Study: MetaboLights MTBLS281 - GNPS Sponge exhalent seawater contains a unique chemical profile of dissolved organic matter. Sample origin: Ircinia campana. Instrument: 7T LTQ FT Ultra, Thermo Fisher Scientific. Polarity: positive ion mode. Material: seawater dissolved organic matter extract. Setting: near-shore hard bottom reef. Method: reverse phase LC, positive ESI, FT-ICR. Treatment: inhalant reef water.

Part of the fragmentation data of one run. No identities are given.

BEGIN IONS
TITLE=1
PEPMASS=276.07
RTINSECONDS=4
191.238 33
192.064 24
220.278 16
230.151 39
233.163 17
234.201 100
248.035 17
258.050 69
259.236 17
261.277 11
END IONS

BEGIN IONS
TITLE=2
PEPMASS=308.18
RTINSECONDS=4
105.038 3
132.901 3
147.064 3
252.159 100
253.050 7
254.320 2
261.983 4
280.164 9
END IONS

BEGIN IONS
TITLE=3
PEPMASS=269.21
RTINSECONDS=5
99.111 3
107.952 3
128.887 5
185.030 7
212.082 20
213.100 100
223.225 4
251.124 10
253.056 31
254.034 10
END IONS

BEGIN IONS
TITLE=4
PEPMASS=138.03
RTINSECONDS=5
82.024 6
91.917 2
95.126 24
95.990 49
108.882 5
109.897 100
110.868 22
120.115 12
END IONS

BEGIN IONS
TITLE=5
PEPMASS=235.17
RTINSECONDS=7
179.043 100
207.156 22
217.171 11
219.961 3
END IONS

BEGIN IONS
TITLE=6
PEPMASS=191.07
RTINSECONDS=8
121.104 14
145.023 26
148.179 6
149.141 8
150.987 7
163.019 100
164.046 5
172.922 49
174.196 29
175.051 11
END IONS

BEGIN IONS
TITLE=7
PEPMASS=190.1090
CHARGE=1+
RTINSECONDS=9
107.998 6
108.972 12
111.069 7
122.027 9
136.037 6
147.978 27
149.049 80
149.942 63
163.054 100
172.998 38
END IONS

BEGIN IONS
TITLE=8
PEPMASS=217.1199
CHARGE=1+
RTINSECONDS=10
134.080 18
163.113 14
174.050 15
174.983 98
176.052 100
177.041 70
189.001 15
190.087 61
200.149 57
202.135 18
END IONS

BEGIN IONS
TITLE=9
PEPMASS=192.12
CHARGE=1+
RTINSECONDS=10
109.953 23
124.044 12
136.058 16
148.954 35
150.015 41
150.972 100
151.994 36
163.999 14
165.070 73
175.031 73
END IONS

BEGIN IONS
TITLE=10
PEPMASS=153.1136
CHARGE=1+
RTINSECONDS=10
96.866 8
109.947 31
110.965 52
111.956 100
124.008 9
125.010 46
126.014 46
132.165 46
134.975 27
135.967 57
END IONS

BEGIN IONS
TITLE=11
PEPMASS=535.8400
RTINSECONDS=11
448.369 33
489.967 53
493.204 69
494.009 100
495.275 47
512.227 35
517.270 85
518.076 95
521.715 58
526.863 38
END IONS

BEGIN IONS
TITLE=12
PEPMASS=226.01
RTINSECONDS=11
165.869 11
180.050 22
182.022 17
183.893 17
184.897 86
197.088 11
198.008 25
207.027 24
208.056 100
209.058 13
END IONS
